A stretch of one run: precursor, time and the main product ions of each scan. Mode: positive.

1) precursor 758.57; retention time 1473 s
265.034 , 260 / 288.200 , 78 / 346.882 , 163 / 373.829 , 127 / 379.434 , 478 / 397.151 , 184 / 431.877 , 136 / 456.121 , 173 / 457.442 , 107 / 461.460 , 118 / 478.351 , 314 / 484.981 , 351 / 497.112 , 133 / 503.213 , 128 / 512.964 , 155 / 518.287 , 911 / 526.111 , 96 / 559.132 , 175 / 568.115 , 118 / 570.167 , 29 / 578.297 , 79 / 585.069 , 271 / 613.309 , 291 / 631.245 , 240 / 639.013 , 498 / 675.977 , 316 / 677.712 , 128 / 685.042 , 142 / 686.245 , 186 / 688.290 , 131 / 704.892 , 87 / 712.359 , 847 / 715.707 , 410 / 729.916 , 149 / 740.566 , 647 / 741.193 , 999

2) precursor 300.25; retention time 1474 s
89.940 , 999 / 118.017 , 81 / 151.159 , 23 / 203.003 , 22 / 226.041 , 22 / 227.206 , 125 / 240.158 , 26 / 241.185 , 60 / 242.070 , 29 / 254.095 , 51 / 255.079 , 64 / 257.067 , 25 / 258.219 , 50 / 264.305 , 23 / 267.870 , 40 / 272.120 , 91 / 273.047 , 42 / 282.052 , 388 / 283.190 , 119

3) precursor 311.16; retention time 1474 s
118.927 , 164 / 131.131 , 131 / 139.018 , 29 / 142.863 , 95 / 157.051 , 999 / 174.873 , 783 / 207.075 , 27 / 209.086 , 22 / 211.049 , 83 / 236.148 , 28 / 239.162 , 22 / 251.248 , 48 / 255.302 , 31 / 265.237 , 34 / 265.984 , 45 / 267.128 , 47 / 268.333 , 31 / 275.162 , 56 / 279.156 , 41 / 281.192 , 30 / 283.212 , 77 / 293.098 , 723 / 294.001 , 55

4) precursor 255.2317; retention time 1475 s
94.914 , 28 / 108.981 , 36 / 125.056 , 20 / 135.006 , 35 / 149.130 , 35 / 172.112 , 22 / 191.039 , 458 / 209.110 , 999 / 237.013 , 112

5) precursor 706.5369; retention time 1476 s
306.113 , 116 / 345.291 , 80 / 350.104 , 157 / 434.362 , 60 / 461.290 , 90 / 474.709 , 76 / 484.947 , 68 / 492.122 , 95 / 506.116 , 108 / 508.976 , 122 / 520.723 , 282 / 534.955 , 68 / 543.224 , 176 / 545.180 , 154 / 552.151 , 313 / 568.763 , 114 / 577.134 , 312 / 578.971 , 139 / 579.709 , 72 / 620.252 , 74 / 626.233 , 287 / 631.290 , 234 / 640.106 , 129 / 643.164 , 121 / 645.196 , 84 / 646.440 , 217 / 647.282 , 145 / 660.538 , 62 / 662.195 , 91 / 663.153 , 156 / 669.761 , 282 / 676.200 , 86 / 677.057 , 162 / 688.051 , 999 / 689.157 , 363 / 690.578 , 97

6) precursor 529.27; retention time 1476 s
199.180 , 109 / 227.255 , 126 / 257.020 , 93 / 277.313 , 117 / 285.294 , 642 / 291.267 , 171 / 302.980 , 262 / 313.303 , 167 / 338.869 , 99 / 351.297 , 103 / 356.796 , 131 / 359.050 , 121 / 365.097 , 174 / 367.224 , 112 / 401.166 , 369 / 401.999 , 100 / 403.147 , 353 / 431.454 , 81 / 432.948 , 87 / 447.330 , 161 / 449.307 , 108 / 455.318 , 82 / 465.181 , 298 / 466.105 , 159 / 470.236 , 128 / 471.225 , 82 / 482.973 , 127 / 484.522 , 392 / 485.286 , 248 / 486.449 , 88 / 491.057 , 140 / 508.594 , 169 / 511.072 , 999 / 511.886 , 237 / 512.414 , 89 / 520.280 , 103

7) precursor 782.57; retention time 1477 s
293.248 , 138 / 361.053 , 69 / 375.000 , 29 / 386.201 , 336 / 406.141 , 54 / 417.285 , 66 / 455.203 , 158 / 468.125 , 106 / 481.541 , 87 / 494.366 , 103 / 507.417 , 165 / 559.639 , 47 / 579.154 , 288 / 595.291 , 95 / 614.714 , 84 / 621.916 , 111 / 629.546 , 44 / 654.278 , 57 / 683.397 , 185 / 684.069 , 241 / 687.195 , 143 / 697.133 , 49 / 700.667 , 24 / 720.111 , 102 / 723.534 , 84 / 736.183 , 316 / 738.615 , 102 / 739.752 , 148 / 747.083 , 23 / 750.372 , 138 / 754.999 , 264 / 764.173 , 999

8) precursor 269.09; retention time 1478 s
165.181 , 25 / 193.968 , 349 / 194.965 , 999 / 201.190 , 22 / 205.130 , 22 / 209.088 , 46 / 210.111 , 25 / 213.160 , 26 / 223.101 , 35 / 226.090 , 29 / 227.155 , 49 / 233.047 , 39 / 241.045 , 37 / 250.275 , 42 / 251.202 , 321 / 252.040 , 48

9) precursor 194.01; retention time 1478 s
57.916 , 27 / 83.879 , 43 / 100.994 , 76 / 109.020 , 122 / 109.963 , 210 / 111.033 , 76 / 112.930 , 42 / 119.083 , 70 / 120.062 , 206 / 120.916 , 94 / 121.873 , 22 / 134.928 , 431 / 136.002 , 298 / 137.924 , 40 / 148.068 , 106 / 150.004 , 114 / 151.041 , 392 / 152.037 , 717 / 152.973 , 367 / 154.075 , 26 / 159.987 , 84 / 163.125 , 28 / 164.964 , 214 / 165.937 , 246 / 175.019 , 331 / 176.132 , 999 / 177.096 , 320 / 179.010 , 57

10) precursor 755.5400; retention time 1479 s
404.218 , 37 / 444.063 , 27 / 466.267 , 27 / 538.309 , 29 / 572.455 , 137 / 675.494 , 50 / 694.992 , 79 / 695.512 , 53 / 696.305 , 999 / 701.423 , 24 / 708.664 , 26 / 710.347 , 26 / 711.378 , 60 / 719.159 , 42 / 725.567 , 43 / 727.839 , 34 / 737.100 , 175 / 746.143 , 22

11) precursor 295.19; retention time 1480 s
128.102 , 24 / 149.040 , 31 / 178.905 , 30 / 188.021 , 20 / 194.190 , 59 / 208.895 , 43 / 213.071 , 38 / 217.012 , 33 / 221.063 , 24 / 223.125 , 57 / 226.986 , 94 / 231.064 , 54 / 233.284 , 22 / 235.154 , 78 / 236.102 , 44 / 237.086 , 64 / 239.086 , 35 / 241.144 , 21 / 247.946 , 41 / 248.919 , 80 / 251.211 , 117 / 253.246 , 32 / 253.803 , 39 / 259.079 , 66 / 260.174 , 21 / 263.031 , 23 / 267.160 , 184 / 268.174 , 76 / 277.158 , 999 / 278.168 , 156 / 280.173 , 65 / 283.304 , 24 / 287.339 , 25

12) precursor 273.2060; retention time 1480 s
185.023 , 45 / 199.059 , 442 / 216.964 , 76 / 241.104 , 999 / 255.198 , 37 / 259.059 , 110

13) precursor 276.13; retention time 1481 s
108.962 , 32 / 140.116 , 26 / 150.907 , 22 / 152.084 , 23 / 155.021 , 22 / 161.819 , 32 / 162.990 , 35 / 172.158 , 26 / 186.096 , 39 / 190.017 , 28 / 191.223 , 49 / 202.244 , 63 / 203.091 , 24 / 205.941 , 32 / 212.141 , 22 / 215.231 , 23 / 216.203 , 90 / 217.141 , 27 / 218.107 , 98 / 219.012 , 56 / 220.120 , 51 / 221.060 , 30 / 230.116 , 169 / 231.010 , 47 / 231.775 , 70 / 233.098 , 75 / 234.190 , 132 / 240.281 , 32 / 241.233 , 36 / 244.077 , 104 / 246.186 , 43 / 248.178 , 117 / 255.977 , 26 / 257.240 , 51 / 258.034 , 999 / 259.206 , 130

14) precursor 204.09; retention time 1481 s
125.993 , 606 / 138.095 , 130 / 144.011 , 46 / 162.004 , 55 / 163.140 , 56 / 167.944 , 479 / 176.055 , 26 / 185.938 , 999 / 186.933 , 55 / 188.989 , 47

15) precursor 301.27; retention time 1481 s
89.978 , 189 / 90.899 , 113 / 109.009 , 60 / 173.074 , 52 / 187.109 , 47 / 199.241 , 61 / 201.059 , 39 / 202.126 , 44 / 203.174 , 56 / 206.869 , 44 / 211.060 , 36 / 213.137 , 38 / 217.153 , 40 / 219.173 , 75 / 223.084 , 60 / 229.257 , 56 / 231.255 , 40 / 239.143 , 39 / 241.041 , 178 / 242.193 , 36 / 243.241 , 196 / 244.132 , 32 / 246.749 , 56 / 255.035 , 279 / 255.972 , 88 / 256.995 , 63 / 258.110 , 133 / 259.164 , 130 / 260.081 , 74 / 265.240 , 72 / 266.295 , 38 / 269.041 , 80 / 273.214 , 142 / 274.070 , 40 / 283.186 , 999 / 284.225 , 278

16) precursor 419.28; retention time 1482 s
155.041 , 91 / 171.034 , 55 / 209.077 , 51 / 227.005 , 40 / 279.762 , 44 / 280.282 , 40 / 287.195 , 48 / 288.312 , 50 / 291.230 , 121 / 293.144 , 999 / 294.108 , 202 / 295.177 , 57 / 300.843 , 58 / 319.281 , 38 / 333.074 , 119 / 337.032 , 51 / 339.117 , 62 / 340.129 , 58 / 341.226 , 54 / 345.254 , 66 / 347.335 , 38 / 355.269 , 40 / 359.162 , 64 / 360.318 , 37 / 361.418 , 92 / 373.129 , 116 / 375.165 , 119 / 376.190 , 203 / 378.281 , 37 / 387.036 , 41 / 389.256 , 57 / 391.214 , 38 / 401.029 , 665 / 402.113 , 210 / 404.168 , 99 / 405.194 , 89

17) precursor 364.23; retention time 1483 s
112.084 , 25 / 173.187 , 24 / 205.194 , 23 / 209.237 , 20 / 213.062 , 36 / 217.911 , 26 / 248.107 , 189 / 252.165 , 41 / 257.863 , 22 / 260.072 , 25 / 265.085 , 29 / 272.215 , 38 / 276.306 , 21 / 289.896 , 39 / 292.120 , 21 / 300.324 , 24 / 304.147 , 50 / 305.190 , 23 / 306.272 , 36 / 309.151 , 48 / 310.252 , 999 / 314.187 , 29 / 315.088 , 24 / 318.256 , 42 / 321.223 , 20 / 329.230 , 26 / 331.870 , 74 / 334.932 , 45 / 336.229 , 27 / 337.012 , 25 / 345.373 , 92 / 346.032 , 772 / 347.290 , 73 / 348.138 , 20 / 349.934 , 38 / 355.235 , 32

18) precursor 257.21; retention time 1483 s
126.987 , 20 / 134.970 , 22 / 137.161 , 21 / 138.112 , 21 / 160.996 , 27 / 169.006 , 20 / 170.977 , 32 / 172.996 , 42 / 187.034 , 64 / 189.097 , 95 / 195.144 , 26 / 196.123 , 20 / 196.998 , 75 / 197.919 , 25 / 200.049 , 40 / 201.046 , 69 / 207.065 , 429 / 211.089 , 101 / 212.185 , 28 / 213.115 , 71 / 214.185 , 47 / 215.142 , 162 / 216.001 , 73 / 221.178 , 67 / 224.163 , 31 / 225.028 , 492 / 227.796 , 85 / 229.175 , 158 / 230.122 , 28 / 239.124 , 999 / 240.220 , 145 / 241.113 , 21 / 242.226 , 103

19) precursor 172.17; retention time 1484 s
60.002 , 20 / 88.964 , 53 / 90.005 , 87 / 111.859 , 31 / 113.123 , 37 / 115.988 , 372 / 125.935 , 30 / 130.086 , 999 / 130.923 , 63 / 141.995 , 25 / 144.168 , 22 / 153.955 , 232 / 155.178 , 64

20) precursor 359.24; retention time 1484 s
135.111 , 37 / 164.826 , 36 / 183.046 , 31 / 185.063 , 39 / 201.077 , 38 / 204.095 , 35 / 214.226 , 58 / 222.243 , 50 / 251.300 , 51 / 252.903 , 107 / 255.297 , 49 / 261.171 , 69 / 279.183 , 38 / 280.024 , 45 / 287.187 , 39 / 291.147 , 30 / 296.993 , 31 / 297.977 , 56 / 299.128 , 67 / 302.086 , 47 / 303.280 , 36 / 313.072 , 124 / 314.228 , 122 / 315.128 , 50 / 316.128 , 104 / 318.304 , 70 / 321.194 , 60 / 322.260 , 38 / 323.208 , 86 / 326.910 , 96 / 329.234 , 33 / 331.220 , 127 / 332.182 , 49 / 341.102 , 999 / 342.185 , 154 / 344.164 , 35

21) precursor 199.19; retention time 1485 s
69.011 , 138 / 69.991 , 100 / 71.987 , 85 / 78.969 , 79 / 80.926 , 235 / 82.947 , 216 / 83.994 , 69 / 93.050 , 89 / 93.896 , 42 / 95.053 , 154 / 96.063 , 71 / 97.101 , 121 / 98.027 , 88 / 98.957 , 45 / 100.051 , 39 / 107.043 , 65 / 107.909 , 164 / 111.066 , 158 / 114.026 , 53 / 115.109 , 64 / 117.117 , 49 / 120.958 , 49 / 128.067 , 55 / 129.145 , 60 / 136.177 , 37 / 139.106 , 124 / 140.026 , 61 / 149.039 , 54 / 152.983 , 100 / 157.190 , 251 / 163.003 , 39 / 171.032 , 262 / 172.175 , 46 / 181.068 , 999 / 184.054 , 63 / 197.071 , 32

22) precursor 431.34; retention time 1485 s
238.094 , 36 / 278.194 , 20 / 286.258 , 34 / 303.048 , 65 / 305.249 , 43 / 320.001 , 20 / 321.298 , 24 / 328.272 , 23 / 341.081 , 27 / 355.108 , 33 / 363.235 , 22 / 367.154 , 21 / 371.224 , 83 / 373.264 , 24 / 377.149 , 24 / 385.104 , 90 / 386.056 , 21 / 387.089 , 48 / 388.253 , 30 / 390.071 , 26 / 395.055 , 78 / 398.999 , 28 / 400.024 , 38 / 404.293 , 31 / 413.223 , 999 / 414.098 , 197

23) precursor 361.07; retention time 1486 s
149.152 , 37 / 163.125 , 24 / 166.974 , 54 / 177.149 , 44 / 198.980 , 28 / 204.022 , 102 / 205.133 , 609 / 210.808 , 58 / 215.082 , 55 / 219.275 , 26 / 221.171 , 28 / 233.132 , 999 / 234.160 , 225 / 241.092 , 37 / 249.246 , 28 / 258.972 , 143 / 261.145 , 27 / 275.143 , 48 / 280.105 , 36 / 285.998 , 27 / 289.113 , 28 / 299.220 , 25 / 300.248 , 32 / 301.081 , 91 / 302.232 , 26 / 305.219 , 28 / 315.002 , 103 / 317.090 , 45 / 317.670 , 28 / 318.296 , 42 / 328.236 , 31 / 332.227 , 41 / 333.024 , 54 / 342.194 , 178 / 343.090 , 662 / 344.171 , 43

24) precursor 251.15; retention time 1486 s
106.918 , 37 / 124.878 , 26 / 133.152 , 42 / 139.172 , 32 / 150.126 , 21 / 152.931 , 26 / 163.114 , 128 / 164.992 , 42 / 170.995 , 27 / 177.029 , 113 / 178.092 , 48 / 179.024 , 110 / 181.021 , 62 / 189.048 , 49 / 191.078 , 672 / 192.109 , 51 / 194.886 , 41 / 199.180 , 31 / 200.051 , 329 / 204.006 , 23 / 204.978 , 931 / 206.999 , 71 / 208.015 , 35 / 209.033 , 108 / 215.051 , 60 / 217.087 , 160 / 218.132 , 196 / 219.135 , 50 / 220.984 , 42 / 222.062 , 95 / 223.115 , 153 / 232.125 , 90 / 233.123 , 999 / 234.040 , 50 / 236.151 , 27

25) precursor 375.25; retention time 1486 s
177.174 , 74 / 185.114 , 82 / 187.963 , 86 / 191.168 , 92 / 218.104 , 111 / 247.308 , 95 / 248.195 , 158 / 249.095 , 185 / 253.190 , 85 / 259.037 , 102 / 262.120 , 82 / 264.192 , 73 / 274.190 , 111 / 276.224 , 102 / 289.185 , 88 / 292.990 , 70 / 305.248 , 133 / 314.171 , 103 / 316.360 , 69 / 317.136 , 128 / 319.138 , 101 / 325.739 , 127 / 329.127 , 209 / 330.330 , 99 / 331.187 , 166 / 332.239 , 101 / 339.056 , 79 / 340.239 , 102 / 343.188 , 125 / 346.173 , 121 / 348.284 , 110 / 356.125 , 308 / 357.065 , 999 / 358.080 , 392 / 363.764 , 102 / 366.722 , 91

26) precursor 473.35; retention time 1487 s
270.003 , 45 / 273.315 , 68 / 296.343 , 54 / 300.230 , 58 / 319.171 , 61 / 331.340 , 55 / 337.175 , 58 / 345.261 , 61 / 345.901 , 41 / 359.405 , 61 / 361.288 , 114 / 367.130 , 49 / 387.175 , 41 / 390.248 , 95 / 398.222 , 51 / 400.146 , 66 / 406.379 , 46 / 410.210 , 81 / 413.334 , 879 / 414.306 , 50 / 415.156 , 58 / 428.503 , 49 / 429.219 , 133 / 431.377 , 999 / 435.382 , 57 / 437.148 , 304 / 438.221 , 66 / 439.044 , 89 / 441.095 , 51 / 442.278 , 81 / 443.380 , 71 / 445.129 , 70 / 454.962 , 873 / 456.147 , 300 / 458.178 , 141 / 464.229 , 62

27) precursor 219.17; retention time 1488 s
99.025 , 29 / 121.123 , 83 / 123.054 , 29 / 133.063 , 23 / 135.098 , 36 / 138.147 , 21 / 145.144 , 84 / 147.191 , 49 / 147.998 , 21 / 149.109 , 109 / 150.113 , 28 / 151.054 , 106 / 159.199 , 171 / 161.207 , 128 / 162.028 , 39 / 163.155 , 136 / 173.047 , 234 / 174.068 , 27 / 175.082 , 39 / 175.949 , 54 / 177.118 , 367 / 178.011 , 53 / 185.061 , 28 / 186.995 , 74 / 189.173 , 55 / 189.771 , 35 / 191.088 , 184 / 192.026 , 28 / 201.058 , 999 / 202.102 , 180 / 203.096 , 960 / 203.986 , 43

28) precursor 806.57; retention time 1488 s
450.373 , 174 / 453.056 , 490 / 510.252 , 210 / 522.117 , 382 / 532.786 , 217 / 549.870 , 302 / 623.510 , 625 / 628.228 , 171 / 633.393 , 355 / 634.247 , 640 / 651.559 , 437 / 672.195 , 239 / 704.224 , 178 / 713.335 , 999 / 722.509 , 318 / 746.833 , 46 / 747.895 , 440 / 752.280 , 171 / 760.495 , 494 / 762.510 , 409 / 771.908 , 846 / 777.340 , 280 / 788.366 , 199 / 789.021 , 519

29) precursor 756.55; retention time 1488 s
328.065 , 68 / 337.408 , 56 / 344.071 , 76 / 407.047 , 43 / 408.118 , 66 / 424.948 , 48 / 427.231 , 240 / 486.098 , 276 / 488.140 , 118 / 499.087 , 84 / 514.249 , 91 / 570.795 , 62 / 572.940 , 36 / 577.869 , 162 / 609.362 , 43 / 610.876 , 65 / 622.835 , 49 / 629.133 , 36 / 629.703 , 44 / 630.206 , 79 / 631.991 , 81 / 633.368 , 43 / 641.126 , 34 / 642.004 , 155 / 653.065 , 230 / 668.362 , 52 / 669.335 , 65 / 684.134 , 217 / 688.164 , 192 / 696.343 , 257 / 697.260 , 999 / 713.320 , 114 / 728.546 , 44 / 729.686 , 82 / 738.179 , 328 / 739.555 , 87

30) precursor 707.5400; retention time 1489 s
202.035 , 215 / 245.205 , 239 / 323.202 , 121 / 351.281 , 179 / 357.889 , 130 / 392.207 , 145 / 395.154 , 568 / 420.289 , 531 / 449.739 , 240 / 450.533 , 419 / 456.174 , 202 / 478.712 , 410 / 479.702 , 249 / 480.242 , 333 / 485.298 , 886 / 495.258 , 208 / 507.354 , 422 / 533.339 , 292 / 538.230 , 442 / 563.350 , 354 / 571.002 , 177 / 587.117 , 177 / 587.727 , 233 / 589.401 , 420 / 604.050 , 118 / 607.005 , 356 / 610.205 , 332 / 633.204 , 106 / 639.153 , 420 / 653.165 , 133 / 661.232 , 468 / 664.785 , 119 / 676.079 , 415 / 679.129 , 632 / 688.798 , 551 / 689.385 , 999

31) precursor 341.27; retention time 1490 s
119.902 , 28 / 123.106 , 40 / 173.136 , 48 / 188.034 , 37 / 207.196 , 56 / 211.113 , 48 / 212.979 , 30 / 217.151 , 62 / 219.262 , 31 / 227.089 , 39 / 242.990 , 32 / 251.177 , 52 / 259.181 , 27 / 260.056 , 28 / 263.068 , 51 / 269.114 , 33 / 279.034 , 52 / 280.116 , 35 / 281.306 , 36 / 282.177 , 30 / 285.155 , 156 / 295.070 , 158 / 297.153 , 158 / 298.347 , 70 / 299.238 , 112 / 300.057 , 77 / 305.050 , 153 / 309.081 , 42 / 310.386 , 46 / 311.283 , 43 / 313.388 , 140 / 314.244 , 90 / 323.072 , 999 / 324.245 , 193 / 325.241 , 39 / 326.149 , 45

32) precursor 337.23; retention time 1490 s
108.992 , 33 / 149.105 , 30 / 170.150 , 30 / 171.113 , 29 / 177.966 , 60 / 187.101 , 36 / 191.020 , 73 / 201.148 , 39 / 211.127 , 63 / 213.237 , 39 / 227.123 , 47 / 232.997 , 28 / 234.980 , 35 / 238.239 , 78 / 248.238 , 61 / 249.171 , 87 / 263.291 , 41 / 269.077 , 68 / 277.285 , 47 / 278.236 , 49 / 279.290 , 31 / 280.312 , 56 / 281.192 , 105 / 283.149 , 60 / 290.983 , 82 / 292.199 , 35 / 293.185 , 50 / 294.226 , 109 / 301.209 , 157 / 305.118 , 62 / 307.114 , 36 / 308.117 , 97 / 309.336 , 79 / 319.104 , 999 / 320.170 , 249 / 322.340 , 28

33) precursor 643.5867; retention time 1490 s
212.973 , 181 / 249.166 , 139 / 354.414 , 77 / 361.389 , 177 / 373.906 , 207 / 387.215 , 108 / 395.098 , 97 / 427.051 , 150 / 456.149 , 89 / 485.248 , 100 / 497.186 , 238 / 502.511 , 80 / 507.898 , 149 / 516.469 , 102 / 517.282 , 90 / 519.397 , 168 / 524.843 , 103 / 533.000 , 128 / 537.294 , 127 / 545.164 , 117 / 550.983 , 88 / 561.047 , 155 / 583.333 , 154 / 585.269 , 119 / 586.172 , 212 / 590.174 , 204 / 597.143 , 120 / 599.245 , 579 / 600.261 , 169 / 606.939 , 264 / 608.308 , 80 / 611.465 , 163 / 613.892 , 92 / 615.259 , 288 / 625.154 , 999 / 626.078 , 167

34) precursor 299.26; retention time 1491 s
120.997 , 23 / 149.103 , 29 / 189.209 , 27 / 202.937 , 25 / 225.193 , 51 / 227.968 , 23 / 239.229 , 41 / 240.036 , 72 / 241.199 , 24 / 253.068 , 65 / 254.009 , 50 / 255.243 , 39 / 256.211 , 33 / 257.101 , 63 / 257.803 , 58 / 263.193 , 122 / 267.265 , 67 / 271.254 , 56 / 272.197 , 32 / 281.111 , 999 / 282.166 , 64

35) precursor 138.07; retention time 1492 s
55.986 , 61 / 68.960 , 140 / 80.948 , 22 / 83.038 , 31 / 95.885 , 999 / 96.942 , 593 / 108.946 , 27 / 111.062 , 43 / 119.898 , 150 / 121.064 , 231 / 128.945 , 36

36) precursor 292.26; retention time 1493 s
148.090 , 21 / 165.155 , 24 / 176.095 , 20 / 219.103 , 999 / 233.054 , 23 / 246.206 , 42 / 246.936 , 33 / 248.155 , 27 / 249.213 , 33 / 250.234 , 40 / 260.151 , 49 / 264.233 , 55 / 265.202 , 27 / 274.131 , 343 / 275.085 , 74

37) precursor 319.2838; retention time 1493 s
142.928 , 35 / 183.086 , 39 / 201.059 , 30 / 204.046 , 32 / 217.132 , 174 / 218.935 , 38 / 223.113 , 38 / 231.170 , 94 / 235.242 , 46 / 237.055 , 31 / 238.001 , 35 / 239.209 , 36 / 245.146 , 44 / 247.212 , 54 / 249.188 , 53 / 255.267 , 34 / 257.031 , 29 / 259.098 , 132 / 260.270 , 37 / 261.190 , 32 / 262.996 , 65 / 269.201 , 139 / 272.989 , 222 / 274.206 , 84 / 275.100 , 110 / 276.140 , 69 / 277.057 , 122 / 277.966 , 50 / 287.064 , 36 / 289.294 , 49 / 291.283 , 39 / 292.057 , 149 / 301.082 , 999 / 302.061 , 136 / 303.973 , 82 / 305.281 , 40

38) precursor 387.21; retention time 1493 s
349.156 , 999 / 351.245 , 102 / 369.128 , 163

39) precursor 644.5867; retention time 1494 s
332.841 , 282 / 335.746 , 269 / 336.997 , 176 / 396.281 , 208 / 408.286 , 119 / 409.030 , 125 / 420.195 , 155 / 455.068 , 185 / 464.058 , 240 / 490.211 , 127 / 508.030 , 121 / 508.844 , 219 / 516.285 , 186 / 517.189 , 197 / 518.119 , 370 / 520.821 , 286 / 529.000 , 305 / 555.070 , 232 / 562.632 , 236 / 563.150 , 285 / 581.089 , 156 / 582.170 , 177 / 586.457 , 154 / 600.175 , 356 / 601.374 , 173 / 602.136 , 251 / 603.558 , 266 / 605.626 , 118 / 607.994 , 191 / 609.644 , 397 / 615.070 , 265 / 621.615 , 235 / 626.061 , 994 / 626.842 , 999 / 627.463 , 669 / 628.175 , 135

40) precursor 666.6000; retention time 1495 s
226.162 , 140 / 379.113 , 94 / 383.034 , 153 / 392.154 , 460 / 401.188 , 85 / 406.176 , 184 / 412.250 , 25 / 415.277 , 68 / 432.951 , 83 / 433.651 , 302 / 464.313 , 258 / 476.000 , 43 / 479.410 , 223 / 499.249 , 140 / 505.116 , 91 / 520.238 , 172 / 524.391 , 261 / 535.451 , 112 / 536.917 , 26 / 539.430 , 563 / 567.455 , 166 / 568.114 , 122 / 573.654 , 211 / 586.159 , 540 / 604.333 , 37 / 609.164 , 126 / 623.142 , 644 / 624.772 , 191 / 630.791 , 455 / 634.430 , 300 / 635.365 , 92 / 638.050 , 92 / 641.965 , 115 / 648.422 , 999 / 649.505 , 965

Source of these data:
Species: Ircinia campana
Instrument: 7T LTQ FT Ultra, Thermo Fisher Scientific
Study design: Dissolved organic matter in reef seawater was profiled to test how sponge metabolism changes its composition. Seawater entering (inhalant) and exiting (exhalent) two Caribbean sponge species was compared with off reef seawater.
Setting: near-shore hard bottom reef
Method: reverse phase LC, positive ESI, FT-ICR
Material: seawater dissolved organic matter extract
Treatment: exhalent seawater
Data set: MetaboLights MTBLS281 - GNPS Sponge exhalent seawater contains a unique chemical profile of dissolved organic matter
Keywords: Coral reef sea water
Accession: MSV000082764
